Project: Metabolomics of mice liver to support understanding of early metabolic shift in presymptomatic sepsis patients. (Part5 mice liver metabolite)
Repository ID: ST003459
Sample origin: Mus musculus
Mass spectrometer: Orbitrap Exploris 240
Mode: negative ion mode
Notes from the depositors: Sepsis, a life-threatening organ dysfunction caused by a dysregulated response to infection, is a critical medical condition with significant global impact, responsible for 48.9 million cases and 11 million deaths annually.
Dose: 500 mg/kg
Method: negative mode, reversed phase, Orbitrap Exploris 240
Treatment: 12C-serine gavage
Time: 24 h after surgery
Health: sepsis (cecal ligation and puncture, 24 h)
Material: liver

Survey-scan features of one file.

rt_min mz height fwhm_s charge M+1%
1.23 319.984 9.3e4 3 - -
1.23 267.030 6.5e4 5 - -
1.23 131.035 6.0e4 3 - -
1.23 87.009 5.9e4 9 - -
1.23 379.021 5.6e4 2 - -
1.23 300.040 5.6e4 3 - -
1.23 319.045 4.0e4 3 - -
1.23 270.911 3.4e4 3 - -
1.23 314.984 3.3e4 5 - -
1.23 251.002 3.0e4 3 - -
1.23 176.979 2.8e4 3 - -
1.24 412.031 1.4e5 4 1 14
1.24 483.985 6.0e4 3 - -
1.24 329.917 5.5e4 3 - -
1.24 149.046 5.4e4 3 - -
1.24 403.036 4.8e4 3 - -
1.24 316.739 4.6e4 3 - -
1.24 347.928 3.7e4 3 - -
1.24 158.939 3.1e4 5 - -
1.24 367.891 3.1e4 3 - -
1.24 343.046 2.9e4 3 - -
1.25 326.927 1.1e5 4 - -
1.25 315.947 9.4e4 6 - -
1.25 228.799 9.4e4 3 - -
1.25 448.008 5.8e4 4 - -
1.25 328.924 5.4e4 3 - -
1.25 185.875 4.4e4 4 - -
1.25 362.904 3.8e4 3 - -
1.25 424.911 3.5e4 5 - -
1.25 365.894 3.5e4 3 - -
1.25 381.937 3.4e4 3 - -
1.25 383.078 2.9e4 5 - -
1.26 275.926 1.5e5 3 - -
1.26 139.984 1.3e5 3 - -
1.26 277.923 7.3e4 3 - -
1.26 265.949 5.8e4 5 - -
1.26 151.061 5.4e4 3 - -
1.26 231.968 5.0e4 5 - -
1.26 237.883 5.0e4 3 - -
1.26 247.810 4.6e4 4 - -
1.26 239.881 4.6e4 3 - -
1.26 183.879 3.5e4 3 - -
1.27 239.949 8.5e4 3 - -
1.27 323.060 4.9e4 5 - -
1.27 171.946 4.2e4 6 - -
1.27 209.067 3.6e4 5 - -
1.28 134.988 1.0e5 51 - -
1.28 159.869 9.9e4 5 - -
1.28 297.955 6.2e4 5 - -
1.28 194.103 5.9e4 3 - -
1.28 178.880 4.7e4 4 - -
1.28 335.929 4.4e4 4 - -
1.28 308.099 3.5e4 3 - -
1.29 128.878 1.3e5 6 - -
1.29 131.083 4.9e4 3 - -
1.29 240.855 3.8e4 13 - -
1.30 293.013 8.1e4 3 - -
1.30 333.932 6.9e4 4 - -
1.30 275.002 6.4e4 3 - -
1.30 174.088 5.0e4 3 - -
1.30 164.039 3.8e4 3 - -
1.30 161.009 3.5e4 3 - -
1.30 214.996 3.0e4 3 - -
1.32 239.931 1.1e5 3 - -
1.32 277.904 7.9e4 3 - -
1.32 265.851 6.2e4 17 - -
1.32 293.968 5.4e4 3 - -
1.32 285.936 4.3e4 3 - -
1.33 283.939 1.4e5 4 - -
1.33 346.944 1.4e5 4 - -
1.33 271.915 6.8e4 4 - -
1.33 296.917 5.1e4 4 - -
1.33 313.881 5.1e4 4 - -
1.33 265.929 4.4e4 2 - -
1.33 149.046 4.3e4 4 - -
1.33 177.040 4.0e4 3 - -
1.34 283.078 1.2e5 3 - -
1.34 319.000 1.1e5 4 - -
1.34 345.863 9.0e4 3 - -
1.34 110.985 8.6e4 4 - -
1.34 284.947 7.4e4 2 - -
1.34 220.083 6.8e4 3 - -
1.34 354.976 6.2e4 4 - -
1.34 380.924 5.4e4 4 - -
1.34 382.921 4.6e4 4 - -
1.34 365.005 4.5e4 4 - -
1.34 254.986 3.7e4 3 - -
1.34 266.088 3.5e4 2 - -
1.34 369.898 2.9e4 2 - -
1.34 307.891 2.8e4 3 - -
1.35 152.002 1.2e5 2 - -
1.37 189.957 1.2e5 3 - -
1.37 225.934 9.7e4 3 - -
1.37 181.925 9.0e4 3 - -
1.37 219.899 6.8e4 3 - -
1.37 238.911 5.2e4 3 - -
1.37 254.935 3.7e4 3 - -
1.37 256.933 3.0e4 3 - -
1.39 166.029 3.9e4 3 - -
1.39 142.946 3.0e4 13 - -
